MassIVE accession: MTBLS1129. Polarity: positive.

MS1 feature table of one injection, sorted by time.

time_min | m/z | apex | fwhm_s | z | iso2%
8.15 | 782.851 | 6.1e3 | 2 | - | -
8.15 | 770.500 | 5.8e3 | 13 | 1 | -
8.15 | 725.830 | 5.2e3 | 2 | - | -
8.15 | 848.542 | 5.1e3 | 4 | 1 | -
8.15 | 792.566 | 4.4e3 | 5 | - | -
8.15 | 483.244 | 4.3e3 | 3 | - | -
8.15 | 563.231 | 3.8e3 | 3 | - | -
8.15 | 745.479 | 3.7e3 | 3 | - | -
8.15 | 860.612 | 3.4e3 | 3 | 1 | 26
8.15 | 793.548 | 3.4e3 | 4 | - | -
8.15 | 341.174 | 3.4e3 | 4 | - | -
8.15 | 804.839 | 3.0e3 | 2 | - | -
8.15 | 818.599 | 2.9e3 | 3 | - | -
8.15 | 362.235 | 2.7e3 | 5 | - | -
8.15 | 814.566 | 5.3e3 | 2 | 1 | -
8.15 | 774.541 | 5.0e3 | 18 | 1 | -
8.15 | 863.508 | 3.4e3 | 23 | - | -
8.15 | 158.154 | 3.1e3 | 74 | - | -
8.16 | 748.524 | 6.1e3 | 23 | - | -
8.19 | 199.189 | 6.7e3 | 142 | - | -
8.20 | 415.219 | 3.8e3 | 16 | - | -
8.20 | 357.137 | 6.2e3 | 78 | - | -
8.21 | 681.575 | 4.2e3 | 3 | 1 | -
8.21 | 445.336 | 4.1e3 | 55 | - | -
8.22 | 651.565 | 4.5e3 | 3 | 1 | -
8.23 | 229.139 | 5.9e3 | 3 | - | -
8.23 | 734.567 | 5.6e3 | 22 | - | -
8.23 | 787.603 | 4.6e3 | 14 | - | -
8.23 | 383.203 | 7.5e3 | 23 | - | -
8.23 | 496.375 | 3.9e3 | 3 | 1 | -
8.24 | 474.301 | 8.8e3 | 3 | 1 | -
8.24 | 354.284 | 5.9e3 | 69 | 1 | -
8.25 | 719.627 | 9.7e3 | 4 | 1 | -
8.25 | 720.625 | 4.3e3 | 3 | - | -
8.26 | 639.493 | 2.7e3 | 12 | 1 | -
8.26 | 194.154 | 1.4e4 | 114 | - | -
8.26 | 512.502 | 8.2e3 | 4 | 1 | -
8.28 | 474.269 | 3.4e3 | 7 | - | -
8.28 | 384.309 | 2.9e3 | 20 | - | -
8.29 | 217.104 | 6.5e3 | 5 | - | -
8.29 | 336.324 | 1.2e4 | 3 | 1 | -
8.29 | 494.563 | 7.5e3 | 3 | 1 | -
8.31 | 279.092 | 2.1e4 | 87 | - | -
8.31 | 568.426 | 1.6e4 | 3 | 1 | 8
8.31 | 487.281 | 6.8e3 | 14 | - | -
8.31 | 428.335 | 6.5e3 | 22 | - | -
8.31 | 790.561 | 4.9e3 | 11 | - | -
8.31 | 447.283 | 4.2e3 | 13 | 1 | -
8.31 | 516.388 | 3.6e3 | 27 | - | -
8.33 | 149.081 | 4.4e3 | 80 | - | -
8.33 | 217.104 | 6.9e3 | 8 | - | -
8.33 | 134.118 | 3.6e3 | 16 | - | -
8.35 | 768.565 | 4.4e3 | 8 | - | -
8.35 | 718.539 | 3.2e3 | 6 | - | -
8.35 | 280.098 | 3.9e3 | 8 | - | -
8.35 | 230.141 | 2.8e3 | 21 | - | -
8.36 | 229.139 | 7.4e3 | 7 | - | -
8.36 | 610.576 | 3.8e3 | 4 | 1 | -
8.36 | 767.545 | 3.0e3 | 27 | - | -
8.37 | 341.303 | 7.6e3 | 3 | 1 | -
8.37 | 718.545 | 3.6e3 | 3 | - | -
8.37 | 312.089 | 3.5e3 | 4 | - | -
8.38 | 236.070 | 4.4e3 | 26 | - | -
8.39 | 633.149 | 5.7e3 | 2 | 1 | 39
8.39 | 166.106 | 5.4e3 | 85 | - | -
8.39 | 425.213 | 5.3e3 | 50 | 1 | -
8.39 | 280.095 | 3.5e3 | 1 | - | -
8.39 | 371.098 | 3.2e3 | 2 | 1 | -
8.41 | 261.130 | 6.1e3 | 33 | 1 | -
8.41 | 724.519 | 3.0e3 | 10 | - | -
8.43 | 299.139 | 8.7e3 | 3 | 1 | -
8.43 | 585.266 | 3.8e3 | 3 | 1 | -
8.43 | 607.252 | 2.9e3 | 3 | 1 | -
8.43 | 229.142 | 7.5e3 | 4 | - | -
8.43 | 820.611 | 3.7e3 | 3 | 1 | -
8.43 | 584.259 | 3.2e3 | 2 | - | -
8.44 | 217.107 | 6.7e3 | 3 | - | -
8.45 | 776.584 | 6.5e3 | 3 | 1 | -
8.45 | 856.580 | 3.1e3 | 15 | - | -
8.45 | 831.568 | 1.8e4 | 14 | - | -
8.47 | 732.559 | 1.5e4 | 4 | 1 | -
8.47 | 229.142 | 7.2e3 | 4 | - | -
8.47 | 737.514 | 4.7e3 | 4 | 1 | -
8.48 | 567.377 | 5.5e3 | 2 | 1 | -
8.48 | 247.167 | 4.6e3 | 37 | - | -
8.48 | 688.533 | 2.1e4 | 4 | 1 | 9
8.48 | 708.505 | 1.9e4 | 12 | 1 | -
8.48 | 693.490 | 8.8e3 | 4 | 1 | 7
8.50 | 649.463 | 1.6e4 | 4 | 1 | 6
8.51 | 209.203 | 1.4e4 | 2 | - | -
8.51 | 280.099 | 6.7e3 | 12 | - | -
8.51 | 312.330 | 6.4e3 | 1 | - | -
8.51 | 316.932 | 4.3e3 | 2 | - | -
8.51 | 366.376 | 4.2e3 | 1 | - | -
8.51 | 167.996 | 3.2e3 | 2 | - | -
8.51 | 382.317 | 2.8e3 | 22 | - | -
8.51 | 663.454 | 2.0e4 | 11 | - | -
8.51 | 522.595 | 1.0e4 | 4 | 1 | 7
8.51 | 685.433 | 8.2e3 | 11 | 1 | 10
8.51 | 744.556 | 7.6e3 | 37 | 1 | -
8.51 | 718.539 | 6.0e3 | 13 | - | -
8.52 | 584.484 | 6.3e3 | 3 | 1 | -
8.52 | 427.305 | 6.1e3 | 84 | - | -
8.52 | 621.436 | 5.3e3 | 14 | 1 | -
8.52 | 628.515 | 3.7e3 | 4 | 1 | -
8.52 | 556.455 | 1.9e4 | 4 | 1 | 6
8.52 | 471.332 | 3.7e3 | 77 | - | -
8.53 | 517.386 | 2.3e4 | 4 | 1 | 4
8.53 | 473.361 | 9.3e3 | 3 | - | -
8.53 | 540.463 | 7.3e3 | 4 | 1 | 9
8.53 | 512.428 | 6.5e3 | 4 | 1 | -
8.53 | 406.269 | 4.1e3 | 4 | - | -
8.55 | 889.525 | 3.9e3 | 14 | - | -
8.55 | 236.070 | 3.7e3 | 4 | - | -
8.55 | 820.522 | 3.5e3 | 13 | - | -
8.56 | 229.142 | 7.0e3 | 14 | - | -
8.57 | 872.538 | 3.2e3 | 14 | 1 | 15
8.59 | 429.239 | 6.1e3 | 4 | 1 | -
8.60 | 413.470 | 1.8e4 | 2 | - | -
8.60 | 149.023 | 1.1e4 | 4 | - | -
8.60 | 121.028 | 3.5e3 | 4 | - | -
8.60 | 167.033 | 3.2e3 | 4 | - | -
8.61 | 261.133 | 6.2e3 | 3 | - | -
8.64 | 217.107 | 6.3e3 | 8 | - | -
8.65 | 220.023 | 5.0e3 | 87 | - | -
8.65 | 401.339 | 4.2e3 | 2 | 1 | -
8.65 | 234.040 | 1.7e4 | 151 | 1 | -
8.65 | 248.055 | 3.9e3 | 146 | - | -
8.65 | 383.203 | 3.6e3 | 20 | - | -
8.65 | 301.076 | 3.1e3 | 17 | 1 | -
8.66 | 814.573 | 3.7e3 | 7 | 1 | 31
8.67 | 459.302 | 9.8e3 | 3 | 1 | -
8.67 | 504.360 | 4.5e3 | 3 | 1 | -
8.67 | 403.241 | 3.9e3 | 3 | 1 | -
8.67 | 481.283 | 3.4e3 | 3 | 1 | -
8.69 | 236.073 | 3.5e3 | 3 | - | -
8.71 | 792.584 | 4.3e3 | 10 | - | -
8.72 | 788.553 | 5.6e3 | 9 | 1 | -
8.73 | 766.569 | 1.3e4 | 11 | 1 | 21
8.73 | 217.104 | 7.0e3 | 13 | - | -
8.75 | 550.627 | 5.9e3 | 4 | 1 | 9
8.75 | 338.673 | 5.1e3 | 2 | - | -
8.76 | 321.314 | 1.5e4 | 3 | 1 | 3
8.77 | 105.954 | 6.4e3 | 164 | - | -
8.77 | 217.107 | 6.4e3 | 3 | - | -
8.80 | 229.139 | 5.9e3 | 4 | - | -
8.83 | 217.104 | 5.8e3 | 3 | - | -
8.83 | 236.073 | 3.0e3 | 4 | - | -
8.84 | 312.325 | 1.1e4 | 5 | 1 | -
8.86 | 784.581 | 2.0e4 | 17 | - | -
8.87 | 419.315 | 4.0e3 | 7 | - | -
8.88 | 785.585 | 7.8e3 | 16 | - | -
8.88 | 441.297 | 5.2e3 | 6 | 1 | -
8.89 | 754.534 | 1.3e4 | 17 | 1 | 15
8.89 | 807.568 | 3.8e3 | 18 | - | -
8.92 | 520.508 | 7.2e3 | 6 | 1 | 10
8.92 | 560.499 | 3.3e3 | 7 | 1 | -
8.93 | 166.102 | 4.3e3 | 7 | - | -
9.00 | 280.098 | 5.4e3 | 2 | - | -
9.00 | 310.313 | 5.2e3 | 2 | - | -
9.00 | 167.995 | 4.0e3 | 1 | - | -
9.00 | 132.055 | 3.6e3 | 3 | - | -
9.01 | 236.073 | 3.0e3 | 16 | - | -
9.02 | 761.586 | 5.5e3 | 40 | - | -
9.02 | 780.548 | 1.8e4 | 39 | - | -
9.04 | 759.571 | 1.6e4 | 34 | - | -
9.06 | 781.552 | 7.0e3 | 38 | - | -
9.06 | 217.104 | 5.7e3 | 3 | - | -
9.12 | 217.107 | 5.4e3 | 3 | - | -
9.13 | 217.104 | 5.3e3 | 3 | - | -
9.17 | 147.932 | 7.7e3 | 52 | - | -
9.18 | 149.931 | 8.3e3 | 51 | - | -
9.23 | 270.282 | 2.9e3 | 4 | - | -
9.29 | 220.023 | 4.4e3 | 5 | - | -
9.29 | 236.073 | 3.0e3 | 19 | - | -
9.33 | 166.107 | 4.1e3 | 3 | - | -
9.34 | 229.139 | 5.2e3 | 2 | - | -
9.35 | 217.104 | 5.8e3 | 2 | - | -
9.35 | 806.563 | 5.4e3 | 38 | - | -
9.37 | 220.026 | 4.0e3 | 2 | - | -
9.40 | 768.587 | 2.9e3 | 31 | - | -
9.41 | 166.104 | 4.7e3 | 20 | - | -
9.46 | 248.059 | 2.9e3 | 3 | - | -
9.46 | 429.373 | 7.1e3 | 3 | 1 | 5
9.50 | 209.204 | 1.6e4 | 3 | - | -
9.50 | 332.334 | 9.7e3 | 2 | - | -
9.50 | 312.330 | 6.6e3 | 2 | - | -
9.50 | 167.995 | 3.6e3 | 2 | - | -
9.50 | 140.999 | 3.5e3 | 2 | - | -
9.51 | 217.104 | 8.2e3 | 15 | - | -
9.52 | 229.142 | 6.7e3 | 21 | - | -
9.52 | 236.070 | 3.2e3 | 7 | - | -
9.54 | 217.107 | 7.4e3 | 5 | - | -
9.56 | 569.366 | 3.8e3 | 4 | 1 | 16
9.64 | 217.107 | 7.5e3 | 6 | - | -
9.89 | 217.107 | 8.2e3 | 13 | - | -
9.89 | 416.363 | 3.9e3 | 5 | 1 | -
9.92 | 738.545 | 5.0e3 | 5 | 1 | -
9.94 | 236.070 | 3.5e3 | 4 | - | -
9.95 | 217.104 | 8.3e3 | 3 | - | -
9.97 | 229.142 | 6.8e3 | 3 | - | -
10.00 | 209.203 | 1.6e4 | 2 | - | -
10.00 | 338.346 | 8.4e3 | 2 | - | -
10.00 | 310.314 | 6.0e3 | 2 | - | -
10.00 | 316.933 | 5.3e3 | 2 | - | -
10.00 | 280.098 | 5.1e3 | 1 | 1 | -
10.00 | 147.088 | 4.9e3 | 1 | - | -
10.01 | 229.139 | 8.0e3 | 7 | - | -
10.01 | 236.073 | 3.9e3 | 32 | - | -
10.01 | 125.084 | 1.8e4 | 144 | - | -
10.02 | 229.142 | 8.0e3 | 9 | - | -
10.02 | 236.070 | 4.2e3 | 7 | - | -
10.02 | 406.263 | 3.5e3 | 52 | - | -
10.02 | 338.340 | 2.8e3 | 20 | - | -
10.03 | 581.363 | 6.2e3 | 71 | - | -
10.03 | 832.581 | 5.8e3 | 23 | 1 | -
10.03 | 226.952 | 4.2e3 | 15 | - | -
10.03 | 123.091 | 1.0e4 | 139 | - | -
10.03 | 532.385 | 8.2e3 | 41 | - | -
10.03 | 810.597 | 7.9e3 | 25 | 1 | 15
10.03 | 137.107 | 3.5e3 | 140 | - | -
10.05 | 149.081 | 4.3e3 | 115 | - | -
10.06 | 641.511 | 4.4e3 | 8 | 1 | -
10.06 | 226.948 | 4.0e3 | 2 | - | -
10.09 | 722.548 | 6.2e3 | 4 | 1 | 10
10.10 | 722.555 | 6.5e3 | 5 | 1 | 10
10.15 | 518.494 | 1.1e4 | 4 | 1 | 8
10.15 | 110.071 | 5.0e3 | 171 | - | -
10.16 | 217.104 | 9.6e3 | 30 | - | -
10.16 | 558.484 | 1.8e4 | 4 | 1 | -
10.17 | 236.070 | 4.1e3 | 4 | - | -
10.21 | 430.378 | 2.0e4 | 4 | 1 | 3
10.22 | 138.100 | 5.9e3 | 3 | - | -
10.22 | 226.948 | 5.3e3 | 11 | - | -
10.22 | 109.076 | 4.7e3 | 146 | - | -
10.24 | 229.139 | 7.3e3 | 7 | - | -
10.24 | 220.023 | 5.2e3 | 68 | 1 | -
10.25 | 226.952 | 5.6e3 | 3 | - | -
10.25 | 136.021 | 4.0e3 | 169 | - | -
10.27 | 229.142 | 6.5e3 | 7 | - | -
10.27 | 236.070 | 3.9e3 | 4 | - | -
10.33 | 236.073 | 3.9e3 | 3 | - | -
10.39 | 185.115 | 5.8e3 | 75 | 1 | -
10.41 | 236.070 | 4.3e3 | 4 | - | -
10.43 | 444.329 | 2.9e3 | 7 | - | -
10.45 | 226.948 | 6.0e3 | 3 | - | -
10.45 | 229.139 | 6.7e3 | 7 | - | -
10.50 | 216.918 | 1.9e4 | 2 | - | -
10.50 | 370.357 | 8.1e3 | 5 | - | -
10.50 | 280.098 | 7.2e3 | 2 | - | -
10.50 | 310.314 | 5.0e3 | 2 | - | -
10.50 | 316.934 | 5.0e3 | 2 | - | -
10.51 | 111.091 | 8.0e3 | 136 | - | -
10.51 | 138.102 | 6.4e3 | 143 | - | -
10.51 | 150.102 | 4.4e3 | 148 | - | -
10.51 | 274.273 | 3.0e3 | 7 | 1 | -
10.53 | 369.350 | 1.8e4 | 4 | - | -
10.53 | 724.568 | 1.0e4 | 4 | - | -
10.53 | 97.075 | 4.3e3 | 6 | - | -
10.54 | 663.496 | 2.9e3 | 4 | - | -
10.56 | 102.127 | 1.7e4 | 16 | 1 | -
10.56 | 437.192 | 5.8e3 | 5 | 1 | -
10.57 | 194.152 | 5.2e3 | 6 | - | -
10.58 | 254.138 | 4.7e3 | 2 | - | -
10.58 | 149.931 | 3.6e3 | 2 | - | -
10.58 | 338.339 | 3.2e3 | 8 | - | -
10.58 | 669.418 | 2.1e4 | 2 | 1 | -
10.58 | 158.963 | 1.9e4 | 3 | - | -
10.58 | 106.058 | 1.8e4 | 1 | - | -
10.58 | 361.234 | 1.4e4 | 2 | - | -
10.58 | 121.966 | 1.0e4 | 2 | - | -
10.58 | 359.240 | 9.7e3 | 3 | - | -
10.58 | 236.070 | 8.9e3 | 6 | - | -
10.58 | 166.106 | 8.0e3 | 35 | - | -
10.58 | 229.139 | 8.0e3 | 3 | - | -
10.58 | 326.875 | 5.5e3 | 3 | - | -
10.58 | 100.111 | 5.2e3 | 6 | - | -
10.58 | 301.075 | 5.1e3 | 3 | - | -
10.58 | 218.148 | 4.5e3 | 5 | - | -
10.58 | 421.208 | 4.3e3 | 2 | - | -
10.58 | 441.297 | 3.5e3 | 2 | - | -
10.58 | 177.112 | 2.9e3 | 15 | - | -
10.58 | 447.905 | 2.7e3 | 2 | - | -
10.59 | 165.112 | 1.6e4 | 2 | - | -
10.59 | 576.410 | 9.9e3 | 2 | - | -
10.59 | 713.444 | 9.0e3 | 2 | 1 | -
10.59 | 189.113 | 4.8e3 | 6 | - | -
10.59 | 204.123 | 3.1e3 | 3 | - | -
10.59 | 305.157 | 2.2e4 | 2 | - | -
10.59 | 779.540 | 1.9e4 | 1 | - | -
10.59 | 854.566 | 1.9e4 | 1 | - | -
10.59 | 872.541 | 1.8e4 | 1 | - | -
10.59 | 524.276 | 1.1e4 | 1 | - | -
10.59 | 523.857 | 5.1e3 | 2 | - | -
10.59 | 213.112 | 3.5e3 | 2 | - | -
10.60 | 764.547 | 2.3e4 | 2 | 1 | -
10.60 | 858.594 | 1.9e4 | 2 | - | -
10.60 | 666.483 | 1.9e4 | 1 | - | -
10.60 | 709.581 | 1.1e4 | 2 | - | -
10.60 | 309.089 | 8.4e3 | 2 | - | -
10.60 | 786.886 | 2.1e4 | 2 | - | -
10.60 | 474.833 | 2.0e4 | 1 | - | -
10.60 | 494.809 | 2.0e4 | 2 | - | -
10.60 | 728.524 | 1.9e4 | 2 | - | -
10.60 | 198.939 | 1.7e4 | 1 | - | -
10.60 | 764.057 | 1.2e4 | 1 | - | -
10.60 | 870.541 | 1.1e4 | 1 | - | -
10.60 | 844.537 | 1.1e4 | 1 | - | -
10.60 | 492.809 | 9.7e3 | 1 | - | -
10.60 | 416.780 | 8.5e3 | 2 | - | -
10.60 | 721.471 | 8.3e3 | 2 | - | -
10.60 | 722.514 | 8.2e3 | 2 | - | -
10.60 | 738.526 | 6.8e3 | 2 | - | -
10.60 | 868.534 | 6.3e3 | 1 | - | -
10.60 | 856.574 | 5.8e3 | 2 | - | -
10.60 | 780.063 | 5.5e3 | 1 | - | -
10.60 | 862.624 | 4.5e3 | 2 | - | -
10.60 | 345.213 | 4.5e3 | 2 | - | -
10.60 | 250.899 | 3.4e3 | 2 | - | -
10.61 | 771.613 | 2.4e4 | 2 | - | -
10.61 | 730.544 | 2.2e4 | 2 | - | -
10.61 | 386.760 | 2.2e4 | 2 | - | -
10.61 | 381.739 | 2.1e4 | 2 | 2 | -
10.61 | 232.927 | 2.1e4 | 2 | - | -
10.61 | 776.555 | 2.0e4 | 2 | 1 | -
10.61 | 838.627 | 2.0e4 | 2 | - | -
10.61 | 319.193 | 1.9e4 | 2 | - | -
10.61 | 404.784 | 1.7e4 | 2 | - | -
10.61 | 689.557 | 1.6e4 | 2 | 1 | -
10.61 | 594.485 | 1.6e4 | 2 | 1 | -
10.61 | 577.519 | 1.5e4 | 3 | 1 | -
10.61 | 753.543 | 1.5e4 | 2 | - | -
10.61 | 321.209 | 1.5e4 | 1 | - | -
10.61 | 736.586 | 1.4e4 | 2 | - | -
10.61 | 395.757 | 1.3e4 | 2 | 2 | -
10.61 | 385.280 | 1.2e4 | 2 | - | -
10.61 | 822.642 | 1.2e4 | 2 | 1 | -
10.61 | 394.748 | 1.2e4 | 2 | 2 | -
10.61 | 392.280 | 1.2e4 | 2 | - | -
10.61 | 464.746 | 1.1e4 | 2 | 2 | -
10.61 | 477.756 | 1.1e4 | 2 | - | -
10.61 | 361.272 | 1.1e4 | 2 | - | -
10.61 | 463.741 | 1.1e4 | 2 | - | -
10.61 | 751.052 | 1.1e4 | 1 | - | -
10.61 | 763.606 | 1.0e4 | 2 | - | -
10.61 | 410.763 | 1.0e4 | 2 | 2 | -
10.61 | 383.786 | 9.0e3 | 2 | 2 | -
10.61 | 331.843 | 8.2e3 | 10 | - | -
10.61 | 750.045 | 8.0e3 | 1 | - | -
10.61 | 548.407 | 7.7e3 | 2 | - | -
10.61 | 729.583 | 7.7e3 | 1 | - | -
10.61 | 336.219 | 7.5e3 | 2 | - | -
10.61 | 772.060 | 7.1e3 | 1 | - | -
10.61 | 422.227 | 6.8e3 | 2 | - | -
10.61 | 450.732 | 6.5e3 | 2 | - | -
10.61 | 476.748 | 6.3e3 | 1 | - | -
10.61 | 464.349 | 6.2e3 | 2 | - | -
10.61 | 216.950 | 6.2e3 | 1 | - | -
10.61 | 806.083 | 6.1e3 | 2 | - | -
10.61 | 199.950 | 5.9e3 | 1 | - | -
10.61 | 339.288 | 5.7e3 | 3 | - | -
10.61 | 544.337 | 5.3e3 | 2 | - | -
10.61 | 522.386 | 5.1e3 | 2 | - | -
10.61 | 859.611 | 4.9e3 | 2 | - | -
10.61 | 759.051 | 4.7e3 | 1 | - | -
10.61 | 377.740 | 4.7e3 | 2 | - | -
10.61 | 293.176 | 4.5e3 | 2 | - | -
10.61 | 549.489 | 4.1e3 | 3 | - | -
10.61 | 423.768 | 4.1e3 | 2 | - | -
10.61 | 451.741 | 4.1e3 | 1 | - | -
10.61 | 609.527 | 3.7e3 | 2 | - | -
10.61 | 719.433 | 3.4e3 | 2 | - | -
10.61 | 490.367 | 3.3e3 | 2 | - | -
10.61 | 369.742 | 3.1e3 | 2 | - | -
10.61 | 145.980 | 2.9e3 | 3 | - | -
10.61 | 343.285 | 1.8e4 | 2 | 2 | -
10.61 | 575.506 | 1.5e4 | 3 | 1 | -
10.61 | 716.528 | 1.5e4 | 2 | - | -
10.61 | 407.755 | 1.3e4 | 3 | 2 | -
10.61 | 100.956 | 1.2e4 | 5 | - | -
10.61 | 362.256 | 1.1e4 | 2 | - | -
10.61 | 700.527 | 1.1e4 | 2 | - | -
10.61 | 601.519 | 1.1e4 | 3 | 1 | -
10.61 | 605.550 | 1.1e4 | 3 | 1 | -
10.61 | 143.980 | 1.0e4 | 2 | - | -
10.61 | 380.267 | 1.0e4 | 2 | 2 | -
10.61 | 364.256 | 9.2e3 | 2 | - | -
10.61 | 490.812 | 8.0e3 | 2 | - | -
10.61 | 625.515 | 6.7e3 | 3 | 1 | -
10.61 | 583.508 | 5.9e3 | 2 | - | -
10.61 | 485.740 | 5.6e3 | 2 | 2 | -
10.61 | 398.340 | 5.6e3 | 2 | - | -
10.61 | 406.285 | 5.6e3 | 2 | - | -
10.61 | 264.268 | 4.3e3 | 2 | - | -
10.61 | 599.501 | 4.2e3 | 3 | - | -
10.61 | 611.538 | 4.0e3 | 2 | - | -
10.61 | 484.283 | 3.8e3 | 2 | - | -
10.61 | 228.895 | 2.9e3 | 6 | - | -
10.61 | 463.255 | 2.9e3 | 3 | - | -
10.62 | 247.891 | 1.8e4 | 9 | - | -
